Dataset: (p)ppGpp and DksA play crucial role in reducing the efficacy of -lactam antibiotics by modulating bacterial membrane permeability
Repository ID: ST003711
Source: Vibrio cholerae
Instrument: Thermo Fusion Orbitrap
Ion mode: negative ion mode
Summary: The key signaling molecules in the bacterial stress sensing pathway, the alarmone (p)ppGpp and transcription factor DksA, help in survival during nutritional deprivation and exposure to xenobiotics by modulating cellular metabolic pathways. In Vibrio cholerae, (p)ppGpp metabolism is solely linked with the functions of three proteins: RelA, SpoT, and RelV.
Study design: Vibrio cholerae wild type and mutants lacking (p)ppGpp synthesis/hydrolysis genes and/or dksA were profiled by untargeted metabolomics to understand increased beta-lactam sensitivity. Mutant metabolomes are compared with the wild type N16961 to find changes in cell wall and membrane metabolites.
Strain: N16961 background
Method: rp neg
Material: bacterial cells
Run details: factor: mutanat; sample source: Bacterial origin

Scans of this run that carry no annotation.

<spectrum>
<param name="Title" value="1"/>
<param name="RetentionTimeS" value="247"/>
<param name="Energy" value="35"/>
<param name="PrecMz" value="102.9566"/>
<mz>58.644 60.423 61.414 61.758 63.625 80.598</mz>
<height>908 1000 835 834 1000 834</height>
</spectrum>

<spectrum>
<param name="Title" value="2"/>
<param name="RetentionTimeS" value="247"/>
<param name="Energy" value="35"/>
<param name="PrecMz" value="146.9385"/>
<mz>61.988</mz>
<height>1000</height>
</spectrum>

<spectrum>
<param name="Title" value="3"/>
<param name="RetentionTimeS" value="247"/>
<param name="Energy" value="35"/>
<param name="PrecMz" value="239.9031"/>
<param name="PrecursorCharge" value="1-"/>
<mz>56.002 68.062 73.875 99.045 120.016 138.045 163.825 231.078</mz>
<height>857 940 810 884 955 1000 968 853</height>
</spectrum>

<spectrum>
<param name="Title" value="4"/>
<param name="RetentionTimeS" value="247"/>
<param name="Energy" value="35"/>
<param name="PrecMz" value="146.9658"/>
<mz>61.988</mz>
<height>1000</height>
</spectrum>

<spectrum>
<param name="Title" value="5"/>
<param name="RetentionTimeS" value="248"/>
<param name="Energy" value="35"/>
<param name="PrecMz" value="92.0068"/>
<mz>51.705 54.484 58.390 64.138 74.350</mz>
<height>876 1000 807 852 833</height>
</spectrum>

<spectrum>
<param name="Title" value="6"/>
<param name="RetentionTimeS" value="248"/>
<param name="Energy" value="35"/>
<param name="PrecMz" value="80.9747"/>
<mz>67.332 70.192 76.038</mz>
<height>989 1000 977</height>
</spectrum>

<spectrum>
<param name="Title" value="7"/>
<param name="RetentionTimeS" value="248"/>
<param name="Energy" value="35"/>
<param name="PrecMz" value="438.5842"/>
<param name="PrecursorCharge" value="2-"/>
<mz>61.988 78.959 87.426 96.969 128.035 158.925 173.555 323.028 402.994 438.583</mz>
<height>187 1000 161 259 427 448 339 256 415 514</height>
</spectrum>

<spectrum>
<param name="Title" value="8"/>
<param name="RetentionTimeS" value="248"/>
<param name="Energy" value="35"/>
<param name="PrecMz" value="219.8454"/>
<mz>50.624 56.196 69.782 74.625 76.272 82.542 112.078 121.827 129.867 159.282</mz>
<height>711 780 862 758 786 722 812 713 1000 711</height>
</spectrum>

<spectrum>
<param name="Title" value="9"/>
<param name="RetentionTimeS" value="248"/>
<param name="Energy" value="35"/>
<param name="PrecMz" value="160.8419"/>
<mz>104.986 110.069 115.040 141.037 160.841</mz>
<height>393 292 257 231 1000</height>
</spectrum>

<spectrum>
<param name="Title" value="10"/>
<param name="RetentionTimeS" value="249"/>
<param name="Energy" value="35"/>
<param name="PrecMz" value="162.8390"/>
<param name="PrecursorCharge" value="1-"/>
<mz>86.634 89.795 90.676 118.992 149.567 162.839</mz>
<height>364 332 286 317 320 1000</height>
</spectrum>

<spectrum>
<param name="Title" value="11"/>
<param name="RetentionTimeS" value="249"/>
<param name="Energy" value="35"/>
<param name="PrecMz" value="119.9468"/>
<mz>50.782 54.341 55.867 58.494 61.988 70.144 78.982 79.862 92.605 92.787</mz>
<height>110 119 120 115 1000 116 116 109 119 122</height>
</spectrum>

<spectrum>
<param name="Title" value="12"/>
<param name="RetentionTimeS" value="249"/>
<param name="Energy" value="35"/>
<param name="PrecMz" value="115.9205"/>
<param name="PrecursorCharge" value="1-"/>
<mz>53.225 58.716 62.598 73.895 75.489 80.821 99.925 115.920</mz>
<height>446 429 422 410 483 552 1000 617</height>
</spectrum>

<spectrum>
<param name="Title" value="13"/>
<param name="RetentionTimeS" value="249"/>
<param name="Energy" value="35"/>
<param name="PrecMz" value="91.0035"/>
<mz>57.863 60.927 61.005 61.857 62.620 75.375 85.910</mz>
<height>790 957 864 822 815 886 1000</height>
</spectrum>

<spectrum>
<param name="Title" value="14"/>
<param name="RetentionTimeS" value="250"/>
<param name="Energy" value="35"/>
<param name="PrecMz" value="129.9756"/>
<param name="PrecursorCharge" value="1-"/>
<mz>61.988</mz>
<height>1000</height>
</spectrum>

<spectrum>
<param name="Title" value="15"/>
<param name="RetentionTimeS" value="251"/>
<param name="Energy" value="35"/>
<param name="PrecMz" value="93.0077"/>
<mz>60.571 64.486 69.058 69.193</mz>
<height>927 939 909 1000</height>
</spectrum>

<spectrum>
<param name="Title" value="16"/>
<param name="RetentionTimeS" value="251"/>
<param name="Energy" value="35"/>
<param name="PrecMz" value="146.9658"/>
<mz>61.988</mz>
<height>1000</height>
</spectrum>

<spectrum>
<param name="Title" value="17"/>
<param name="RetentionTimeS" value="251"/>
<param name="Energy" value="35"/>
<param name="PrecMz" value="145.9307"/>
<mz>61.988 70.015 80.930 119.031</mz>
<height>1000 269 249 277</height>
</spectrum>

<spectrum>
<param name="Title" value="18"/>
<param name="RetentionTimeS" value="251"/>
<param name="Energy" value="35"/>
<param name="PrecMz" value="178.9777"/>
<mz>80.006 90.998 134.988 178.978</mz>
<height>131 1000 746 175</height>
</spectrum>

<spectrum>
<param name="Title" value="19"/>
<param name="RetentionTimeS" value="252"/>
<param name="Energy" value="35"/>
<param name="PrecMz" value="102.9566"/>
<mz>51.390 51.684 52.637 67.112 67.211 68.983 69.363 77.391 87.211 92.030</mz>
<height>887 831 799 1000 909 757 853 789 749 962</height>
</spectrum>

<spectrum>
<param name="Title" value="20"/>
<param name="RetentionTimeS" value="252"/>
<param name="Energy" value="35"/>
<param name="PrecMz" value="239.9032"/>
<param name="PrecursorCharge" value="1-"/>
<mz>84.299 86.051 90.554 106.187 114.582 116.060 123.201 173.544 222.726 237.502</mz>
<height>293 279 234 258 270 267 238 1000 239 273</height>
</spectrum>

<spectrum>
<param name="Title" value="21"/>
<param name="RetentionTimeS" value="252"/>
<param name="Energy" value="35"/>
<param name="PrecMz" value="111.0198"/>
<mz>60.987 76.207 90.066 102.871</mz>
<height>903 1000 807 798</height>
</spectrum>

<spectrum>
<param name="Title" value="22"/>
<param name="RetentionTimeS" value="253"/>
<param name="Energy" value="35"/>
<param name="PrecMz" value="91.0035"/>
<mz>53.271 54.248 54.614 57.914 64.496 64.782 66.337 70.914 75.436 80.193</mz>
<height>760 732 693 822 734 699 1000 732 714 757</height>
</spectrum>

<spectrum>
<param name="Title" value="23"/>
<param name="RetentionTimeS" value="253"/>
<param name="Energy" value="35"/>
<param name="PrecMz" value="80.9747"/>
<mz>52.605 52.922 61.653 67.881 70.809</mz>
<height>899 912 993 968 1000</height>
</spectrum>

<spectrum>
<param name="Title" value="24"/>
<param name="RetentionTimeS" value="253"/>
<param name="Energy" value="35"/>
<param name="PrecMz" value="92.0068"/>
<mz>72.406 77.570 86.121</mz>
<height>831 1000 896</height>
</spectrum>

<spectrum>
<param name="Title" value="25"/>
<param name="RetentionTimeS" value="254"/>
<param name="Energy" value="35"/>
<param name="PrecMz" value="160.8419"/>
<mz>69.890 90.022 101.052 105.033 142.927 160.842</mz>
<height>313 331 293 318 353 1000</height>
</spectrum>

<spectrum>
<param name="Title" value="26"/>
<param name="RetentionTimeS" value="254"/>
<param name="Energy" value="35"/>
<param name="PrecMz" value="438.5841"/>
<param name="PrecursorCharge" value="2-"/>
<mz>61.988 78.959 111.020 128.035 158.925 289.311 323.028 402.995 438.583 828.718</mz>
<height>193 1000 275 568 442 217 290 538 485 213</height>
</spectrum>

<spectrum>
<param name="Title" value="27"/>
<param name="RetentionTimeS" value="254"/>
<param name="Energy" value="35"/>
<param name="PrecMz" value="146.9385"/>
<mz>61.988</mz>
<height>1000</height>
</spectrum>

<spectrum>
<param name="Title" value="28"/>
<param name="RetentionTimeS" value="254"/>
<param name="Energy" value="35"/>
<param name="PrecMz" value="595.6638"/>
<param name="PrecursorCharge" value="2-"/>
<mz>78.959 111.019 158.925 272.957 384.983 402.994 442.194 595.663 603.263 788.330</mz>
<height>297 101 205 109 76 221 66 1000 129 80</height>
</spectrum>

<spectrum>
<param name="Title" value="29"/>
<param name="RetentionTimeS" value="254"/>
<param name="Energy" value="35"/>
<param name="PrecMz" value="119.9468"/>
<mz>51.837 52.797 53.333 58.104 61.988 82.561 87.228 89.833 113.983</mz>
<height>100 102 93 86 1000 108 101 110 122</height>
</spectrum>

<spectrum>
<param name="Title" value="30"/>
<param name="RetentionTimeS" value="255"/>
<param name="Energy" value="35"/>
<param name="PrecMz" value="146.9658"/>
<mz>61.988</mz>
<height>1000</height>
</spectrum>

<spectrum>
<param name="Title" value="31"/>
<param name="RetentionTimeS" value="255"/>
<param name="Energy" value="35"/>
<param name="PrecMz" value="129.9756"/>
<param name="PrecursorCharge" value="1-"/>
<mz>61.988</mz>
<height>1000</height>
</spectrum>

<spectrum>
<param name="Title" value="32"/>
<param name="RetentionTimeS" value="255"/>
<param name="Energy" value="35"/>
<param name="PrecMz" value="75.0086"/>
<mz>50.342 56.088 56.105 58.366 63.019 65.750 75.008</mz>
<height>167 179 182 180 190 171 1000</height>
</spectrum>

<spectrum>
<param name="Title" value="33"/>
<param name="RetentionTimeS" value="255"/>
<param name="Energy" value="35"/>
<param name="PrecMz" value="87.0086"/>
<mz>58.976 68.105 71.217 73.625 74.033 81.422 87.008</mz>
<height>782 846 1000 900 882 912 973</height>
</spectrum>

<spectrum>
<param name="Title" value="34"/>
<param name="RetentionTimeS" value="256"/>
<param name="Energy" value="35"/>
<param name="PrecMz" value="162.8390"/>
<mz>61.988 68.907 76.049 81.004 162.838</mz>
<height>325 229 203 226 1000</height>
</spectrum>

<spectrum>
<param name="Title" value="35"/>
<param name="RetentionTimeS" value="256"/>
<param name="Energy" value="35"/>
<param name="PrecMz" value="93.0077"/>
<mz>53.059 54.348 54.633 56.070 58.034 58.778 64.231 70.468 80.616 91.451</mz>
<height>782 705 797 845 856 783 754 985 1000 821</height>
</spectrum>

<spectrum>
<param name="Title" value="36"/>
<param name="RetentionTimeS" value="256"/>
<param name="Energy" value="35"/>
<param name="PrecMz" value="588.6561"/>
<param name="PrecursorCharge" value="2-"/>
<mz>78.959 111.019 158.925 272.957 323.029 384.984 402.994 428.178 588.655 774.318</mz>
<height>478 105 225 193 116 111 283 86 1000 126</height>
</spectrum>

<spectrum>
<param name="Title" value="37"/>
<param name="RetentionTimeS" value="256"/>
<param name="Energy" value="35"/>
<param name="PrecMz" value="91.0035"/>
<mz>55.032 55.692 57.069 59.406 63.449 70.349 71.298 72.380 73.888</mz>
<height>821 979 833 889 993 1000 907 826 951</height>
</spectrum>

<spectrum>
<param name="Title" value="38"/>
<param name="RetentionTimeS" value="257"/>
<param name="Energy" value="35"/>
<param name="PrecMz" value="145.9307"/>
<mz>53.015 61.988 78.020 86.020 92.947 100.933 120.062 132.152</mz>
<height>308 1000 255 272 292 320 289 277</height>
</spectrum>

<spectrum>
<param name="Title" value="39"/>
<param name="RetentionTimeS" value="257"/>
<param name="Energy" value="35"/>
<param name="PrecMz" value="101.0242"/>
<mz>50.597 52.125 54.774 58.713 64.132 72.040 76.080 86.034 86.218</mz>
<height>798 941 845 1000 898 858 859 925 864</height>
</spectrum>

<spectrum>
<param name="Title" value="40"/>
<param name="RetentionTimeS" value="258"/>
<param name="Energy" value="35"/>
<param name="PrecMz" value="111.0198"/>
<mz>51.825 52.216 58.719 65.713 72.581 83.438 90.825 107.321</mz>
<height>746 746 852 814 796 1000 756 811</height>
</spectrum>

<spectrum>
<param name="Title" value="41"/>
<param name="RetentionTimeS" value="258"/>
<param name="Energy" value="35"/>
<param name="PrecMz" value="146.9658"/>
<mz>61.988</mz>
<height>1000</height>
</spectrum>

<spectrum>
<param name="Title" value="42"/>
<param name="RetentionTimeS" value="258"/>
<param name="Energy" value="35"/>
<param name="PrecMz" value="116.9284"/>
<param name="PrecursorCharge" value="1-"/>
<mz>59.930 73.029 99.925 116.928</mz>
<height>35 122 1000 751</height>
</spectrum>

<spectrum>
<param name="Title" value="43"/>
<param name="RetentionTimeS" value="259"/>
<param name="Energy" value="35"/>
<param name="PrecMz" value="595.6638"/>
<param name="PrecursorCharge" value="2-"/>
<mz>78.959 111.020 158.925 272.957 384.984 402.995 442.194 595.663 603.263 788.332</mz>
<height>383 96 213 142 130 255 90 1000 109 87</height>
</spectrum>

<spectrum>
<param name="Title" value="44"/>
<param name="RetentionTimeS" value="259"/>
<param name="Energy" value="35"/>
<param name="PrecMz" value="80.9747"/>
<mz>51.245 51.625 52.729 53.124 55.342</mz>
<height>944 964 1000 919 921</height>
</spectrum>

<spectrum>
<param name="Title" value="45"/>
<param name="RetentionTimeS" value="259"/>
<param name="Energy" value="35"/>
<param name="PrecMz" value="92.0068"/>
<mz>50.899 59.052 67.444 72.401 81.659 84.185 88.107</mz>
<height>994 863 896 738 893 847 1000</height>
</spectrum>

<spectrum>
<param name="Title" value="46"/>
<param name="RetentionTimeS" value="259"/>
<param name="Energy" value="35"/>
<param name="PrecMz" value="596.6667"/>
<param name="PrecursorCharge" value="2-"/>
<mz>78.959 96.969 111.020 158.925 272.957 323.029 384.984 402.995 596.666 789.334</mz>
<height>957 166 222 557 295 168 241 498 1000 182</height>
</spectrum>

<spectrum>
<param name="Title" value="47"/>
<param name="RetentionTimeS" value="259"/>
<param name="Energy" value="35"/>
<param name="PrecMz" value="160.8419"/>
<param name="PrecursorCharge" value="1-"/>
<mz>79.938 104.986 156.194 160.842</mz>
<height>221 501 241 1000</height>
</spectrum>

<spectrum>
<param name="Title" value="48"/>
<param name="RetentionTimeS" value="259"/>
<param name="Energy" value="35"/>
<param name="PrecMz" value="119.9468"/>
<mz>58.262 58.998 61.578 61.988 82.807 99.801 100.505 104.027</mz>
<height>94 82 78 1000 71 70 71 82</height>
</spectrum>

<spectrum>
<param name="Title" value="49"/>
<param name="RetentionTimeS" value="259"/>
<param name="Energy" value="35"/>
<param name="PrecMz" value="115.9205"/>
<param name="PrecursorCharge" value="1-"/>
<mz>57.773 63.025 90.844 99.925 115.920</mz>
<height>536 548 732 929 1000</height>
</spectrum>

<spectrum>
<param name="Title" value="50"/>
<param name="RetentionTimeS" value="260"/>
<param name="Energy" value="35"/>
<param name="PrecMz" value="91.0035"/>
<mz>51.124 52.040 53.457 53.504 57.440 73.328 81.411 88.652</mz>
<height>886 988 905 827 839 1000 983 854</height>
</spectrum>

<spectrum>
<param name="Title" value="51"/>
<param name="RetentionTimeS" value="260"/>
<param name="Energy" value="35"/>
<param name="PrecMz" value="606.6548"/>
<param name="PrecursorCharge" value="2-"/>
<mz>78.959 111.020 158.925 272.957 384.984 402.995 424.976 606.654 625.245 810.314</mz>
<height>496 121 212 126 92 409 116 1000 90 130</height>
</spectrum>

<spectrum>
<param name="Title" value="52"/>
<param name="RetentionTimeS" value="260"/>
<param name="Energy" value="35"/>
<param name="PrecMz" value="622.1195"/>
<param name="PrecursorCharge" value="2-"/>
<mz>78.959 111.020 402.995 413.909 456.913 564.587 571.092 600.124 600.625 622.118</mz>
<height>604 557 1000 275 728 329 301 994 561 648</height>
</spectrum>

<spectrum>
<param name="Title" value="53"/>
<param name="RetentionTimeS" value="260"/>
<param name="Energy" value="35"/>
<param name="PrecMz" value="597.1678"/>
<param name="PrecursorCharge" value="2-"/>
<mz>78.959 111.020 158.925 272.957 384.984 402.995 403.997 597.167 604.267 790.338</mz>
<height>1000 190 558 284 182 415 189 893 172 174</height>
</spectrum>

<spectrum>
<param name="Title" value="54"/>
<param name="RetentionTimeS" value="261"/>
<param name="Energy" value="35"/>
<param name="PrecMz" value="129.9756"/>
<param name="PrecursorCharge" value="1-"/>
<mz>61.988</mz>
<height>1000</height>
</spectrum>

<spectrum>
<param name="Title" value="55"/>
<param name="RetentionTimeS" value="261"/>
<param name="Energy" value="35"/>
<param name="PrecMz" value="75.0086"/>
<mz>54.507 75.008</mz>
<height>159 1000</height>
</spectrum>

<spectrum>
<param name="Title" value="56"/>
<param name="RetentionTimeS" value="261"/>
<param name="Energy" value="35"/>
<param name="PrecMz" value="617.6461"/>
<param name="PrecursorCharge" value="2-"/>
<mz>78.959 96.969 111.020 158.925 171.862 402.994 424.977 617.644 1075.779 1190.641</mz>
<height>377 114 110 140 86 84 149 1000 98 83</height>
</spectrum>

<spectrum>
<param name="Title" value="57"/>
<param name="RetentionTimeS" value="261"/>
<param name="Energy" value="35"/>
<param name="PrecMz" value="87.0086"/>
<mz>56.294 65.082 65.819</mz>
<height>942 976 1000</height>
</spectrum>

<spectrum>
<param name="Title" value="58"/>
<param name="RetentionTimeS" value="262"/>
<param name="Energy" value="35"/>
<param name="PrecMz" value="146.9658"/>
<mz>61.988</mz>
<height>1000</height>
</spectrum>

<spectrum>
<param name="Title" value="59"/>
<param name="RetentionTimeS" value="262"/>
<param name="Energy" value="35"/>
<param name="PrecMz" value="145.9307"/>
<mz>57.035 61.988 66.058 90.999 101.933</mz>
<height>233 1000 267 258 409</height>
</spectrum>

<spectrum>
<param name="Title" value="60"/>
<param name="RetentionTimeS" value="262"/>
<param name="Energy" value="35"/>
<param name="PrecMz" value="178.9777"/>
<mz>90.925 90.998 121.853 124.844 133.161 133.167 134.988 169.874</mz>
<height>169 945 144 150 146 159 1000 164</height>
</spectrum>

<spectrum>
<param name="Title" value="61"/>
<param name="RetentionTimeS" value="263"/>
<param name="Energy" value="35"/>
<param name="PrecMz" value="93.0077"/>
<mz>51.565 69.723 78.613</mz>
<height>955 1000 961</height>
</spectrum>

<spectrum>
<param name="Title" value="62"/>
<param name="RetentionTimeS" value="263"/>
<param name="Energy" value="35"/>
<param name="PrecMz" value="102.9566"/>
<mz>51.767 52.308 56.515 56.559 71.409</mz>
<height>910 978 1000 961 906</height>
</spectrum>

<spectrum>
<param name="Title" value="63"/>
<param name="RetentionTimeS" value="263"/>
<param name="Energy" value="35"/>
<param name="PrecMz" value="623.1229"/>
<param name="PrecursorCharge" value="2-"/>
<mz>78.959 111.020 158.925 402.995 456.914 565.087 571.593 572.093 600.626 623.123</mz>
<height>702 595 489 743 741 531 618 514 1000 440</height>
</spectrum>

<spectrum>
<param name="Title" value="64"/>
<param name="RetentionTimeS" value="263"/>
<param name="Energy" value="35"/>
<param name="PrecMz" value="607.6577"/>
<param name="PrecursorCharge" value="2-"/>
<mz>78.959 158.925 272.956 384.985 402.994 412.194 424.977 607.656 617.216 626.246</mz>
<height>897 495 171 270 544 154 232 1000 169 218</height>
</spectrum>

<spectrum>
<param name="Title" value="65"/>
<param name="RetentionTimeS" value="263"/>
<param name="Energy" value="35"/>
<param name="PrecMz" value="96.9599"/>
<mz>61.935 78.959 79.957 96.960</mz>
<height>66 755 566 1000</height>
</spectrum>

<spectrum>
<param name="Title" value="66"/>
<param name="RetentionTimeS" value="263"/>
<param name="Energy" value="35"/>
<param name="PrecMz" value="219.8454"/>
<mz>53.382 57.791 66.579 74.394 82.240 87.374 129.867 168.025 173.555 197.190</mz>
<height>239 241 241 253 248 250 252 246 1000 252</height>
</spectrum>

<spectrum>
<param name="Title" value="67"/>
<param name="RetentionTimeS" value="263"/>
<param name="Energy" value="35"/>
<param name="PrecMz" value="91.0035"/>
<mz>50.307 53.345 59.943 62.728 67.078 88.426</mz>
<height>931 956 862 989 1000 832</height>
</spectrum>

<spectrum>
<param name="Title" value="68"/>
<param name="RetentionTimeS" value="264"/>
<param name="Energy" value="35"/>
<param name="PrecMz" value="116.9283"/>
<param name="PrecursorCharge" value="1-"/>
<mz>66.882 73.029 99.925 116.928</mz>
<height>36 118 1000 818</height>
</spectrum>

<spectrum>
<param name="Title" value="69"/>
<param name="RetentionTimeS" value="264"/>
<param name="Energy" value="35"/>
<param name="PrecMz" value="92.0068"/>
<mz>60.642 70.262 82.056</mz>
<height>1000 867 990</height>
</spectrum>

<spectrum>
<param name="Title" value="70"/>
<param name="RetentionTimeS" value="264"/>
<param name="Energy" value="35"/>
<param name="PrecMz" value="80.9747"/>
<mz>57.297 62.731 70.061</mz>
<height>857 1000 859</height>
</spectrum>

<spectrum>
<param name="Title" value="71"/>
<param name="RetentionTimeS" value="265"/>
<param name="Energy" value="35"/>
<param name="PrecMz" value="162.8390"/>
<mz>61.988 69.085 118.992 123.150 129.999 162.838</mz>
<height>498 396 551 399 377 1000</height>
</spectrum>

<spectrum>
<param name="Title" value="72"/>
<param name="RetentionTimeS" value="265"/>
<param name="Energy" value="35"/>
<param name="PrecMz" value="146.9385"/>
<mz>61.988</mz>
<height>1000</height>
</spectrum>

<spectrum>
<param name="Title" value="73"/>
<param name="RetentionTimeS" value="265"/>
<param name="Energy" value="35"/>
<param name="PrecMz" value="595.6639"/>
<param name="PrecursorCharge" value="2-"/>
<mz>78.959 111.020 158.925 272.957 323.028 384.984 402.995 442.194 595.663 603.262</mz>
<height>385 107 231 130 87 132 278 100 1000 124</height>
</spectrum>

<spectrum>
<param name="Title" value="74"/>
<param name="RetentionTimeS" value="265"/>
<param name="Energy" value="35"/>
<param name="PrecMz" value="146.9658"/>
<mz>61.988</mz>
<height>1000</height>
</spectrum>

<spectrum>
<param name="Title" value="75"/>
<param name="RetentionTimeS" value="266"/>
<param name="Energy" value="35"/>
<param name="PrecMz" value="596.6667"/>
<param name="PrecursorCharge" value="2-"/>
<mz>78.959 96.969 111.020 158.925 272.957 384.985 402.995 442.194 596.666 604.266</mz>
<height>959 165 219 584 312 264 550 186 1000 183</height>
</spectrum>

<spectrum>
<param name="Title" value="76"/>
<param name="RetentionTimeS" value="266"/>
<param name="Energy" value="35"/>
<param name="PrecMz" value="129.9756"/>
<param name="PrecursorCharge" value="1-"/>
<mz>61.988</mz>
<height>1000</height>
</spectrum>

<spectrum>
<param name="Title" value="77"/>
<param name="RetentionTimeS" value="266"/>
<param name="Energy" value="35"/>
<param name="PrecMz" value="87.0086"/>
<mz>53.934 53.978 56.937 87.008</mz>
<height>976 843 889 1000</height>
</spectrum>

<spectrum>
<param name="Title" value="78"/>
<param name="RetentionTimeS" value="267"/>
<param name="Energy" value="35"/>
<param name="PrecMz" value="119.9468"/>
<mz>56.032 61.040 61.988 71.975</mz>
<height>86 79 1000 86</height>
</spectrum>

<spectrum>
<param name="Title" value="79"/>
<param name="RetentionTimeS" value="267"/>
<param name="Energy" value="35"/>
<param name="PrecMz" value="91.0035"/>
<mz>78.331 78.620 79.742 80.411 86.527</mz>
<height>929 1000 866 891 968</height>
</spectrum>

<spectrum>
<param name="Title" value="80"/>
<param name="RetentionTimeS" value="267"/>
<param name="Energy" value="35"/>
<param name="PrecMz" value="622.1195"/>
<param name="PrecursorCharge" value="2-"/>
<mz>78.959 111.019 158.925 402.995 413.909 456.914 571.091 600.123 600.625 622.121</mz>
<height>580 570 314 764 383 695 417 1000 550 578</height>
</spectrum>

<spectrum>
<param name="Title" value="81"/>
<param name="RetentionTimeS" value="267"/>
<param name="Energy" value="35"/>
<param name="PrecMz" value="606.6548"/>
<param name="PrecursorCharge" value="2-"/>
<mz>78.959 158.925 272.957 323.029 384.984 402.995 424.975 606.654 625.243 810.313</mz>
<height>437 201 119 113 146 434 105 1000 140 175</height>
</spectrum>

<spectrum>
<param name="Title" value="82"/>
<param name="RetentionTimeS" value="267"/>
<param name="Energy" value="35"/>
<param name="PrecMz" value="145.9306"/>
<mz>61.146 61.988 64.377 70.431 81.028 82.269 100.195 117.691 123.163 134.346</mz>
<height>255 1000 240 244 236 239 262 275 325 228</height>
</spectrum>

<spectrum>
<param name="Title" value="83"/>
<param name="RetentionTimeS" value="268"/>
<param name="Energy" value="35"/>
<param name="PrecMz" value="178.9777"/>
<mz>60.988 89.910 90.016 90.998 134.988 178.977</mz>
<height>124 158 208 990 1000 220</height>
</spectrum>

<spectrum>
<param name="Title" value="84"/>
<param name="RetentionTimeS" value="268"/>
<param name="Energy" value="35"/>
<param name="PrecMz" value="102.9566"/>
<mz>51.437 54.250 56.135 61.814 73.418 76.730 85.602 86.373 87.490 98.004</mz>
<height>846 811 809 867 921 1000 932 865 838 896</height>
</spectrum>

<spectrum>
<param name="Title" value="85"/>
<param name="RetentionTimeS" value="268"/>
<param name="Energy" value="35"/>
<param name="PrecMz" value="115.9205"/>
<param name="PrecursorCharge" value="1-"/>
<mz>56.236 62.258 64.432 66.859 69.160 82.868 84.136 85.279 99.925</mz>
<height>487 450 531 588 563 528 483 503 1000</height>
</spectrum>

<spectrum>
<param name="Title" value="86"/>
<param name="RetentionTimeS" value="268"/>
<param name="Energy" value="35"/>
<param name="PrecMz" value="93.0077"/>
<mz>63.084 77.664</mz>
<height>847 1000</height>
</spectrum>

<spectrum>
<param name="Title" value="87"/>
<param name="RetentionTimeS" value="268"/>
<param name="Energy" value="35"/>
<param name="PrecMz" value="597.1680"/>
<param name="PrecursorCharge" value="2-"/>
<mz>78.959 96.969 111.019 158.925 323.029 384.983 402.994 403.997 597.166 790.339</mz>
<height>947 227 203 565 203 314 563 259 1000 211</height>
</spectrum>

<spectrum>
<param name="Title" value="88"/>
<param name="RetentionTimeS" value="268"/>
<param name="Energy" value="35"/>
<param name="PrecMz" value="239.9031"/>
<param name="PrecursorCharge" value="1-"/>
<mz>73.959 100.110 149.977 149.984 149.990 150.004 176.862</mz>
<height>629 614 781 919 1000 839 638</height>
</spectrum>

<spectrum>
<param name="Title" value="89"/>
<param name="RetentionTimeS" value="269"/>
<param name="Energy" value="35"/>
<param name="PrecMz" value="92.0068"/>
<mz>58.129 58.475 59.956 64.945 68.133 73.742 75.737 77.154 77.681 81.020</mz>
<height>927 934 882 894 894 933 908 975 871 1000</height>
</spectrum>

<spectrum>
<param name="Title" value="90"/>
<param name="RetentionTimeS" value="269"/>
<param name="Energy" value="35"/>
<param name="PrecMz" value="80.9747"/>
<mz>51.788 66.085 77.099</mz>
<height>1000 981 869</height>
</spectrum>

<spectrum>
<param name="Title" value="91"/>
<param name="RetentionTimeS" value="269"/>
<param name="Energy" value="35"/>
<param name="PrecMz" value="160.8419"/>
<mz>61.988 83.090 104.986 132.980 141.991 160.842</mz>
<height>348 344 294 349 325 1000</height>
</spectrum>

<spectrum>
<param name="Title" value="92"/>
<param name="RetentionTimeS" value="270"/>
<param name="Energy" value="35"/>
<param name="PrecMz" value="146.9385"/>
<mz>61.988</mz>
<height>1000</height>
</spectrum>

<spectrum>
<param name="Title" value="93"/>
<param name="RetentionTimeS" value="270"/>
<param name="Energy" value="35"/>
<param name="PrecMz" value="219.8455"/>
<mz>51.802 64.282 68.509 76.691 89.992 95.779 121.371 146.320 217.401 219.845</mz>
<height>827 929 823 779 915 793 796 1000 854 840</height>
</spectrum>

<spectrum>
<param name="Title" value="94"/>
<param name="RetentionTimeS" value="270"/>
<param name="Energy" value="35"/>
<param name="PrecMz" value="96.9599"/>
<mz>57.015 78.959 79.957 91.055 96.960</mz>
<height>50 802 514 65 1000</height>
</spectrum>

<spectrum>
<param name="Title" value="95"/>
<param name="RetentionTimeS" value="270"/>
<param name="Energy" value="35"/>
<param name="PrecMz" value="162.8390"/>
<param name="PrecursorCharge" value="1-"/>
<mz>50.549 54.757 61.988 63.910 73.873 101.406 162.839</mz>
<height>242 290 454 239 251 247 1000</height>
</spectrum>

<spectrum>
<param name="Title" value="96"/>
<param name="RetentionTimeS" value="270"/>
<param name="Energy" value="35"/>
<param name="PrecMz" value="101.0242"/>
<mz>51.080 51.808 55.614 57.036 67.487 73.137 79.043</mz>
<height>928 875 901 830 888 905 1000</height>
</spectrum>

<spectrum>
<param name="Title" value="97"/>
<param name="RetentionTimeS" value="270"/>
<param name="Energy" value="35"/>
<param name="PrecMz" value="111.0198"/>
<mz>51.687 53.134 53.548 77.181 83.803 87.151 95.262 100.634</mz>
<height>772 870 774 810 775 1000 806 883</height>
</spectrum>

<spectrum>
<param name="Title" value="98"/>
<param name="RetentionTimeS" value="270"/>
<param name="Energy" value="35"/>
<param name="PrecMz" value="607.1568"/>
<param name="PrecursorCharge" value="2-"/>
<mz>78.959 124.809 158.925 272.957 402.994 424.976 482.187 607.156 625.244 810.316</mz>
<height>1000 167 429 238 966 218 186 727 220 286</height>
</spectrum>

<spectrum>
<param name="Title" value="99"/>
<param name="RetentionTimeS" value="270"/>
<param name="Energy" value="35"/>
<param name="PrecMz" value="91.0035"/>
<mz>50.383 51.130 51.208 54.543 61.324 66.797 68.710 76.744 77.306 84.690</mz>
<height>884 887 890 748 906 1000 860 857 873 759</height>
</spectrum>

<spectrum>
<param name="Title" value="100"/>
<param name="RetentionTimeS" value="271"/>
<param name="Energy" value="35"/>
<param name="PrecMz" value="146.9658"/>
<mz>61.988</mz>
<height>1000</height>
</spectrum>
